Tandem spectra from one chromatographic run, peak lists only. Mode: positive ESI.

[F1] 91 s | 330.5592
BEGIN PEAKS
162.0528:100
246.0057:30
264.0162:20
202.0160:19
282.0264:10
163.0555:10
220.0255:8
206.0110:7
144.0417:6
190.0473:5
END PEAKS

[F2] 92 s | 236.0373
BEGIN PEAKS
162.0524:100
144.0410:27
202.0146:18
116.0467:16
206.0100:16
200.0002:11
134.0576:11
220.0240:10
184.0078:9
163.0564:7
END PEAKS

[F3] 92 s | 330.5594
BEGIN PEAKS
162.0528:100
246.0053:35
264.0164:20
202.0147:19
163.0561:10
282.0254:9
206.0089:9
144.0420:8
200.0004:7
220.0257:6
END PEAKS

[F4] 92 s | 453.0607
BEGIN PEAKS
246.0053:100
264.0160:80
282.0267:27
202.0166:16
162.0521:16
453.0566:11
247.0092:10
230.0417:10
265.0176:8
220.0258:8
END PEAKS

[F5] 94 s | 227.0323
BEGIN PEAKS
162.0527:100
144.0424:47
202.0149:30
116.0479:19
206.0100:16
184.0047:15
126.0533:13
174.0228:12
218.0089:11
220.0284:10
END PEAKS

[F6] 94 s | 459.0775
BEGIN PEAKS
393.0671:100
439.0701:98
162.0524:90
252.0227:69
411.0753:66
394.0676:40
347.0626:33
365.0672:27
412.0758:22
395.0743:18
END PEAKS

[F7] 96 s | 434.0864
BEGIN PEAKS
230.0406:100
162.0531:28
246.0061:12
231.0442:8
264.0176:7
208.0587:5
190.0475:5
163.0562:4
282.0262:3
END PEAKS

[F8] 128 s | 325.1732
BEGIN PEAKS
207.1108:100
325.1740:63
189.1001:17
297.1109:12
208.1168:10
164.0654:6
239.0638:6
101.0585:6
190.1016:5
285.1089:5
END PEAKS

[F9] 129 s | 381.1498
BEGIN PEAKS
234.1213:100
110.0678:15
235.1241:15
149.1111:7
176.0674:6
278.1102:6
141.0654:6
247.0973:6
136.0728:5
86.0335:5
END PEAKS

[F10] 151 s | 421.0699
BEGIN PEAKS
230.0101:100
248.0217:59
266.0313:34
184.0061:24
231.0134:21
186.0225:20
146.0582:17
202.0141:15
204.0306:11
220.0245:11
END PEAKS

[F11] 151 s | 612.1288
BEGIN PEAKS
421.0692:100
230.0105:65
248.0207:44
422.0720:27
266.0305:21
231.0148:9
439.0788:8
200.1371:8
228.1309:7
183.1107:7
END PEAKS

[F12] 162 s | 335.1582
BEGIN PEAKS
335.1580:100
235.1054:88
135.0526:17
120.0788:13
236.1100:11
238.1230:7
110.0679:6
136.0719:4
237.1191:4
182.0547:4
END PEAKS

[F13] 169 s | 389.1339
BEGIN PEAKS
173.1261:100
164.0316:50
224.0544:49
86.0945:46
189.1230:18
178.0483:16
201.1215:15
174.1291:10
128.1044:8
129.0994:8
END PEAKS

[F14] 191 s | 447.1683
BEGIN PEAKS
239.1734:100
153.0461:47
126.0885:20
187.1435:15
195.0582:13
240.1779:10
130.0617:9
156.0775:8
267.1691:7
144.0987:6
END PEAKS

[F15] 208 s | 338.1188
BEGIN PEAKS
164.0682:100
136.0732:34
182.0793:15
124.0738:13
165.0705:11
137.0769:5
130.0633:3
96.0754:3
336.2182:3
183.0822:3
END PEAKS

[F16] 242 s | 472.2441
BEGIN PEAKS
180.0999:100
347.1576:18
303.1687:14
181.1040:10
168.0629:7
304.1737:4
469.3059:4
124.0740:3
348.1604:3
470.3094:2
END PEAKS

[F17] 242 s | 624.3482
BEGIN PEAKS
622.0287:100
466.2325:23
467.2383:14
540.0059:11
468.2470:8
591.3179:7
477.9897:4
339.1318:4
558.0164:3
592.3218:3
END PEAKS

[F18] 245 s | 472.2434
BEGIN PEAKS
180.1000:100
347.1581:24
303.1678:15
181.1035:12
168.0638:8
124.0735:5
348.1608:5
140.0664:3
304.1719:3
END PEAKS

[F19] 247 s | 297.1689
BEGIN PEAKS
285.1584:100
211.1209:44
164.0698:28
136.0739:25
270.1350:23
124.0735:20
212.1272:17
126.0885:17
271.1407:16
83.0835:15
END PEAKS

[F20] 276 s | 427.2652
BEGIN PEAKS
427.2649:100
111.0524:17
407.2945:15
253.1930:12
157.0968:10
425.2516:10
159.1148:10
121.1001:10
281.2223:9
107.0823:9
END PEAKS

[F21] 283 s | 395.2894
BEGIN PEAKS
272.1267:100
273.1287:11
359.2683:10
377.2779:10
330.2411:7
175.0727:7
393.2221:6
126.0884:6
245.1875:6
360.2573:6
END PEAKS

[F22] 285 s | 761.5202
BEGIN PEAKS
327.2304:100
345.2407:45
328.2335:25
253.1937:16
346.2428:12
381.2596:10
363.2497:5
351.2096:5
381.2230:3
365.0949:2
END PEAKS

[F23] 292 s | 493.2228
BEGIN PEAKS
413.2656:100
395.2545:57
414.2685:33
396.2585:17
397.2689:11
430.2959:9
135.1130:8
393.2045:8
357.2804:8
212.1102:8
END PEAKS

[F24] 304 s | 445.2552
BEGIN PEAKS
427.2446:100
445.2552:52
428.2498:27
270.1949:7
211.1438:6
271.2043:5
253.1945:5
395.2951:4
429.2515:4
159.1148:3
END PEAKS

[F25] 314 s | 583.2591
BEGIN PEAKS
583.2652:100
142.9368:92
463.3167:37
297.1218:30
445.3064:11
464.3240:10
308.2625:10
211.1440:9
298.1222:8
580.3756:7
END PEAKS

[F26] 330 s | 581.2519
BEGIN PEAKS
142.9363:100
581.2521:36
461.3042:18
146.0579:8
462.3066:6
192.0637:5
174.0515:4
144.9333:4
443.2910:3
175.1517:3
END PEAKS

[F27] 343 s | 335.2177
BEGIN PEAKS
335.2181:100
177.0919:15
333.1991:13
END PEAKS

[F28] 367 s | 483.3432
BEGIN PEAKS
483.3436:100
481.3265:15
149.0927:7
423.1878:7
481.2841:6
264.2645:4
311.2576:3
167.9768:3
124.9399:3
424.1921:3
END PEAKS

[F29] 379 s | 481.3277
BEGIN PEAKS
479.3116:100
481.3278:56
463.2864:4
147.1148:2
478.3219:2
109.1004:2
133.0976:2
END PEAKS

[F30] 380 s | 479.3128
BEGIN PEAKS
479.3118:100
189.1258:5
93.0673:4
477.2645:3
105.0699:3
433.2288:3
159.1149:3
203.1713:3
97.1000:3
145.0970:3
END PEAKS

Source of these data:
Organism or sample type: Mus musculus
Instrument: maXis
Sample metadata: time: day 10; extract: 50% methanol; treatment: Salmonella infection; material: feces; health: healthy; method: C18 reverse phase, positive ESI, Bruker maXis Impact; sex: female
Title: SEED - Mouse Fecal Samples
Repository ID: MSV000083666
